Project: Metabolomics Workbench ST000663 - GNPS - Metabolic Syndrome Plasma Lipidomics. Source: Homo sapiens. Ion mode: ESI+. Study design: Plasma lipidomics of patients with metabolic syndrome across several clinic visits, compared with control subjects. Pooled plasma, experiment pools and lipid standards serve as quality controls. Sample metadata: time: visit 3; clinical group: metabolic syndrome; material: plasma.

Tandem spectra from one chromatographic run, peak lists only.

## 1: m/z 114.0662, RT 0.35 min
Large, above 20% of base peak: 55.0560	86.0680 | Medium, 5-20%: 77.0378	79.0492	96.9183

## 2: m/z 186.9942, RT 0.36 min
Large, above 20% of base peak: 104.9930	112.8955	186.9951 | Small, below 5%: 80.9491

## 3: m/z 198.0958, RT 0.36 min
Large, above 20% of base peak: 85.0267	91.9662	96.9236	98.9191	114.8903	136.9391	137.9410	145.0455	156.8701	198.0996 | Medium, 5-20%: 69.0396	80.9494	82.9411	112.8878	112.8949

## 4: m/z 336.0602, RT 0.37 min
Large, above 20% of base peak: 112.8958	136.9385	156.0425	230.0372	235.9209	258.0282	286.0284	336.0612 | Medium, 5-20%: 96.9230	114.8978	116.8942	137.9385	137.9509	154.8803	236.9184	237.9285	253.8590	277.9067	318.0527 | Small, below 5%: 138.9409	172.8524	237.9133

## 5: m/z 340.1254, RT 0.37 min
Large, above 20% of base peak: 112.8972	114.8900	176.0098	183.0040	242.0779	257.9869	258.0282	267.0981	286.7700	323.1063 | Medium, 5-20%: 96.9242	176.0595	242.0399	257.9993	258.0458	268.1292	279.1140	304.0392	322.1197 | Small, below 5%: 208.0116	258.0810

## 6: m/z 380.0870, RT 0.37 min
Large, above 20% of base peak: 112.8958	114.8925	129.9199	200.0717	215.9681	218.9081	220.9003	276.0394	297.8592	298.1375	302.0261	320.1035	346.0095	363.0556	380.0818 | Medium, 5-20%: 96.9241	116.8935	140.9960	182.0573	219.0368	258.0282	281.9006	298.0164	298.0407	305.9268 | Small, below 5%: 136.9532

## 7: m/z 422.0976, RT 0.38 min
Large, above 20% of base peak: 188.8245	258.0291	286.0263	422.0962 | Medium, 5-20%: 112.8965	114.8939	116.8912	165.9628	242.0014	242.0796	260.7538	262.7573	270.1365	305.9082	315.7691	318.0476	324.1526	339.9774	346.0976	366.6829	376.0613	377.9308	377.9522	383.9812 | Small, below 5%: 264.0646	268.8437	273.8432	278.8875

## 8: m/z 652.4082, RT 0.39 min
Large, above 20% of base peak: 112.8951	114.8935	136.9381	218.9458	241.9988	278.9067	292.8687	292.8845	294.8772	305.0794	316.9224	320.7162	373.9737	421.9468	456.1193	592.0559	592.0870	592.2519	635.1742	635.3616	652.4006 | Medium, 5-20%: 172.9071	205.1009	226.0252	494.0190	554.1079	592.1403	634.2361

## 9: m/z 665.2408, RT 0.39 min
Large, above 20% of base peak: 136.9399	292.8738	315.0955	315.1347	316.9234	482.9308	501.0105	511.1944	528.1929	529.2082	547.2177	564.9167	566.7598	665.2468 | Medium, 5-20%: 112.8955	138.9353	268.8305	278.9001	302.9374	386.9729	469.0140	484.9165	500.9453	566.9102	566.9379	578.9069	629.2285	647.2377

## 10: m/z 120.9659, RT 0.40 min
Large, above 20% of base peak: 61.0384	61.0643	79.9867 | Medium, 5-20%: 79.9941	103.1093

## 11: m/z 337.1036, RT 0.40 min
Large, above 20% of base peak: 114.8935	138.9377	238.9155	337.1047 | Medium, 5-20%: 96.9226	112.8960	136.9398	140.9362	236.9164	254.8540	278.8972 | Small, below 5%: 98.9183	164.0742	176.8779	180.9684	219.0232	238.8769	238.9921	254.8963	254.9729	255.0439	255.0574	260.7587	262.7587	262.9299	287.0202	287.0332	301.0525

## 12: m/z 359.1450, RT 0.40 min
Large, above 20% of base peak: 112.8965	276.9019	359.1464 | Medium, 5-20%: 96.9221	260.9283 | Small, below 5%: 120.9684	136.9404	138.9396	194.8968	218.9426	260.7614	261.0257	261.0823	261.1091	261.1475	277.0345	277.0982	298.9722	299.1076	323.0272	342.0967

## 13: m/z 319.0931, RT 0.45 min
Large, above 20% of base peak: 136.9406	138.9382	220.9401	319.0935 | Medium, 5-20%: 94.9310	218.9407	221.0335	236.9164 | Small, below 5%: 112.8958	114.8929	120.9674	122.9251	160.9017	176.8766	176.9272	198.9501	220.9025	234.9125	236.1975	236.9418	236.9909	255.1123	258.9775	259.0315	274.9112

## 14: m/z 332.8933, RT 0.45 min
Large, above 20% of base peak: 136.9399	234.9166 | Medium, 5-20%: 332.8921 | Small, below 5%: 136.9077	234.1824

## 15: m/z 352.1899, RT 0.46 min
Large, above 20% of base peak: 293.1139	352.1885 | Medium, 5-20%: 292.0879	292.0972	299.2036	317.1725	317.2087 | Small, below 5%: 99.0477	136.9418	179.0703	197.1314	221.1397	223.0716	225.1654	239.0976	253.1905	254.1653	257.1327	270.0202	270.1567	271.1987	271.2102	281.1863	289.1798	292.0513	317.1195	317.1448	335.1767

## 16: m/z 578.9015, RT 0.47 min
Large, above 20% of base peak: 136.9402	176.8731	218.9428	234.9152	300.9373	300.9545	316.9183	382.9373	382.9566	480.9132	480.9288	480.9387	496.9028	561.1972 | Medium, 5-20%: 284.9772	316.9369	354.2112	398.9286 | Small, below 5%: 112.8984

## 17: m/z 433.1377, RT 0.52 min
Large, above 20% of base peak: 416.2148	433.1387 | Medium, 5-20%: 119.0863	120.0902	135.0806	415.2120 | Small, below 5%: 105.0690	107.0873	108.0909	129.0545	133.0650	136.0843	136.9387	147.0640	215.1045	281.1375	282.1438	295.1216	335.0933	373.0865	396.9912	398.2074

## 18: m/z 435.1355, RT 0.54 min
Large, above 20% of base peak: 417.2150	435.1367 | Medium, 5-20%: 229.0008	418.2107 | Small, below 5%: 69.0353	108.0870	119.0888	120.0913	121.0930	135.0843	147.0179	165.0247	165.0296	183.0356	183.0566	375.1836	379.1029	417.2357

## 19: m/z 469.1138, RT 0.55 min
Large, above 20% of base peak: 452.1620	469.1179 | Medium, 5-20%: 332.1339	346.9947	356.0454	395.0807	451.1522 | Small, below 5%: 176.0194	406.9535

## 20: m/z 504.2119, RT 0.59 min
Large, above 20% of base peak: 88.1125	383.9647	443.9825	504.2130 | Medium, 5-20%: 57.0364	89.1179	147.0197	401.9746	415.2017	443.9088	462.0006	502.6040 | Small, below 5%: 93.0115	99.0790	113.0621	119.0894	384.0004

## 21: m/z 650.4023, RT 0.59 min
Large, above 20% of base peak: 219.1744	415.2137	432.2375	650.4102 | Medium, 5-20%: 119.0876	281.1451	453.1626	454.1761 | Small, below 5%: 135.0805	236.1726	397.2023	432.2594	437.1881	437.2096	456.1599	632.2473	633.2804

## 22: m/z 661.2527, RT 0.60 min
Large, above 20% of base peak: 453.1732 | Medium, 5-20%: 437.1904	601.0218	601.1602	661.2463	661.2618 | Small, below 5%: 246.1808	393.1490	415.1902	416.2031	453.2092	455.1763

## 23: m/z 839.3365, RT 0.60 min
Large, above 20% of base peak: 425.1386	453.1660 | Medium, 5-20%: 437.1941	455.1718	839.3372 | Small, below 5%: 425.1664	425.2086	454.1772

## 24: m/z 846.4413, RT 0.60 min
Large, above 20% of base peak: 415.2098	432.2364 | Medium, 5-20%: 119.0858	135.0805	281.1381	846.4384 | Small, below 5%: 147.0645	295.1168	397.2000	413.8832

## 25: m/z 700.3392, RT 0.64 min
Large, above 20% of base peak: 286.1442	453.1664	454.1730 | Medium, 5-20%: 201.0564	700.3475 | Small, below 5%: 119.0812	284.3484	415.2069	415.2359	453.1887	700.3307

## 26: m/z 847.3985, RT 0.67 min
Large, above 20% of base peak: 415.2112	416.2155	432.2375	433.2419 | Medium, 5-20%: 119.0859	135.0806	281.1384 | Small, below 5%: 120.0891	136.0840	282.1414	295.1177	397.1998	398.2028

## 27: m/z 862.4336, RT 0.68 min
Large, above 20% of base peak: 415.2114	431.2045	432.2371 | Medium, 5-20%: 119.0857	281.1357	297.1322	416.2169	448.2322	453.1636	862.4370 | Small, below 5%: 120.0914	133.0650	135.0800	279.1207	282.1410	295.1198	397.1999	413.1902	433.2502	438.1947	447.1842	447.2383	448.1806	448.2718	454.1671	456.1483	476.2712	800.1604

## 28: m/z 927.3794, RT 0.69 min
Large, above 20% of base peak: 513.1778	927.3822 | Medium, 5-20%: 453.1597	867.3559 | Small, below 5%: 379.1083	415.2187	455.1673	471.1669	495.1970	496.1934	512.2081	513.1230

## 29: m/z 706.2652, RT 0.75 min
Large, above 20% of base peak: 275.0393	415.2112	706.2699 | Medium, 5-20%: 119.0859	158.9760	292.0649 | Small, below 5%: 129.0697	135.0809	281.1377	703.9897

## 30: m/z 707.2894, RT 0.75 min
Large, above 20% of base peak: 275.0393	276.0419	416.2141 | Medium, 5-20%: 119.0853	129.0693	158.9766	292.0637	293.0695	415.2108	437.2010 | Small, below 5%: 120.0915	135.0808	159.9792	281.1374	282.1440	453.1650	611.1498	704.9680
